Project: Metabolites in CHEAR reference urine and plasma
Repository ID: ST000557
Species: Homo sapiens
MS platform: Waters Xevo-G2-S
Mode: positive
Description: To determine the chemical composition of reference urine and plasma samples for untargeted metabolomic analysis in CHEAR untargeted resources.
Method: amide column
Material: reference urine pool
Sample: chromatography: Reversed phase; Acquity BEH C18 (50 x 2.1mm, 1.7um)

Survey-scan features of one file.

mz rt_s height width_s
119.524 419 1.1e3 14
123.037 419 8.2e2 4
468.864 419 7.3e2 15
415.033 419 6.3e2 10
189.038 419 6.2e2 9
109.020 419 6.2e2 9
170.984 419 5.5e2 8
448.848 419 5.0e2 7
180.979 419 4.8e2 7
206.465 419 4.2e2 9
122.517 419 3.4e2 24
522.820 419 3.2e2 9
89.507 420 1.5e3 13
110.521 420 1.4e3 15
169.988 420 1.2e3 17
193.934 420 8.3e2 8
370.940 420 7.6e2 18
141.001 420 7.4e2 10
208.984 420 6.6e2 9
536.846 420 5.6e2 17
185.003 420 5.1e2 12
437.912 420 5.1e2 8
109.024 420 4.8e2 14
191.964 420 4.2e2 13
427.849 420 3.8e2 7
418.914 420 3.5e2 7
275.945 421 1.5e3 8
257.938 421 1.3e3 12
368.937 421 9.6e2 14
104.048 421 9.2e2 8
420.894 421 8.7e2 13
209.983 421 8.6e2 12
359.870 421 6.9e2 14
223.005 421 6.2e2 16
360.987 421 4.8e2 5
360.964 421 4.5e2 7
385.964 421 4.2e2 8
146.498 421 3.2e2 7
98.512 422 1.1e3 11
180.988 422 1.0e3 15
489.879 422 1.0e3 11
236.941 422 5.5e2 12
139.964 422 4.4e2 8
160.974 422 3.6e2 8
416.905 423 1.3e3 9
171.045 423 9.4e2 11
420.920 423 8.3e2 20
384.968 423 6.8e2 8
321.925 423 5.1e2 7
294.948 423 3.7e2 12
172.961 424 1.6e3 7
436.916 424 1.3e3 14
112.019 424 1.3e3 8
236.949 424 9.2e2 9
208.991 424 7.7e2 16
138.996 424 5.2e2 8
199.991 424 4.8e2 4
141.985 425 1.4e3 18
174.957 425 8.5e2 26
256.938 425 7.4e2 10
172.034 425 6.3e2 9
302.935 425 5.9e2 7
95.545 425 4.3e2 14
420.905 426 1.2e3 30
73.533 426 1.1e3 29
113.051 426 9.4e2 29
386.947 426 9.1e2 12
209.987 426 8.1e2 13
317.984 426 8.0e2 17
236.959 426 6.6e2 8
388.949 426 6.2e2 8
488.872 426 5.8e2 9
457.935 426 5.2e2 8
167.018 426 4.4e2 8
255.952 427 1.3e3 10
337.967 427 1.3e3 14
104.050 427 1.2e3 21
141.982 427 1.1e3 13
172.949 427 8.6e2 8
226.985 427 8.5e2 12
135.993 427 6.7e2 11
130.015 427 4.7e2 8
369.931 427 4.3e2 11
329.927 427 3.8e2 10
154.513 428 1.6e3 21
171.041 428 1.5e3 26
265.013 428 1.0e3 5
438.916 428 9.5e2 10
360.975 428 8.4e2 13
458.905 428 6.9e2 6
507.896 428 6.5e2 5
165.053 428 5.5e2 12
415.027 428 5.3e2 6
370.928 428 5.2e2 7
83.535 428 4.5e2 6
556.849 428 4.1e2 10
222.016 429 1.4e3 13
102.034 429 1.3e3 9
385.950 429 1.2e3 8
506.891 429 9.8e2 10
172.046 429 8.3e2 7
294.972 429 7.5e2 22
296.957 429 7.4e2 7
508.894 429 6.1e2 17
577.866 429 5.4e2 25
417.030 429 4.9e2 5
242.000 429 4.6e2 7
216.466 429 4.4e2 9
155.013 430 1.4e3 30
82.537 430 1.2e3 26
114.559 430 1.0e3 29
439.911 430 9.7e2 12
327.924 430 9.5e2 23
244.996 430 9.2e2 9
243.993 430 7.4e2 10
92.039 430 6.8e2 14
141.006 430 6.5e2 10
289.979 430 6.1e2 24
578.868 430 5.6e2 8
124.038 430 4.5e2 17
556.263 430 4.1e2 8
575.878 430 3.8e2 7
226.996 430 3.4e2 11
83.036 431 9.6e2 22
168.025 431 8.8e2 9
163.517 431 8.5e2 11
422.910 431 8.1e2 8
420.927 431 8.0e2 12
490.877 431 6.3e2 10
130.018 431 4.7e2 11
561.849 431 4.3e2 7
318.990 431 4.0e2 7
437.918 432 1.1e3 13
172.039 432 1.0e3 20
122.521 432 8.5e2 29
459.907 432 8.3e2 15
403.965 432 8.1e2 20
104.548 432 7.8e2 31
82.014 432 7.7e2 19
476.918 432 5.5e2 9
371.925 432 5.1e2 9
524.899 432 4.6e2 11
384.978 432 4.5e2 6
133.502 432 4.2e2 7
265.018 433 1.3e3 8
278.955 433 1.1e3 11
459.899 433 1.1e3 8
457.902 433 1.1e3 10
111.024 433 1.1e3 6
128.021 433 5.0e2 12
505.884 433 4.6e2 13
172.115 433 3.9e2 10
190.491 434 1.1e3 17
439.919 434 8.7e2 9
241.015 434 8.4e2 19
417.053 434 7.2e2 16
234.941 434 6.7e2 6
243.988 434 5.2e2 12
507.873 434 5.1e2 15
509.898 434 4.5e2 6
506.878 434 4.5e2 6
403.943 434 4.5e2 5
415.035 435 8.6e2 15
209.985 435 8.0e2 5
368.962 435 7.3e2 12
506.897 435 6.1e2 7
422.905 435 5.7e2 6
146.986 435 5.5e2 9
488.895 435 5.0e2 7
699.808 435 4.0e2 8
581.845 435 3.6e2 11
276.948 436 1.0e3 10
369.941 436 7.6e2 27
455.910 436 7.2e2 15
540.855 436 6.3e2 33
385.946 436 6.1e2 14
441.911 436 5.9e2 8
505.898 436 5.8e2 14
242.991 437 1.2e3 11
458.898 437 6.5e2 10
168.023 437 5.6e2 36
474.937 437 3.6e2 10
312.967 437 3.4e2 10
155.017 438 8.8e2 10
420.900 438 7.5e2 7
244.002 438 6.3e2 7
509.875 438 5.4e2 9
261.948 438 5.1e2 11
405.962 438 4.5e2 16
468.888 438 3.7e2 10
807.741 438 3.4e2 7
358.980 439 1.2e3 10
437.910 439 6.9e2 16
335.990 439 6.2e2 6
216.477 439 5.5e2 10
439.929 439 4.8e2 7
124.042 439 4.3e2 10
420.913 440 1.4e3 21
170.093 440 7.2e2 47
209.978 440 6.8e2 17
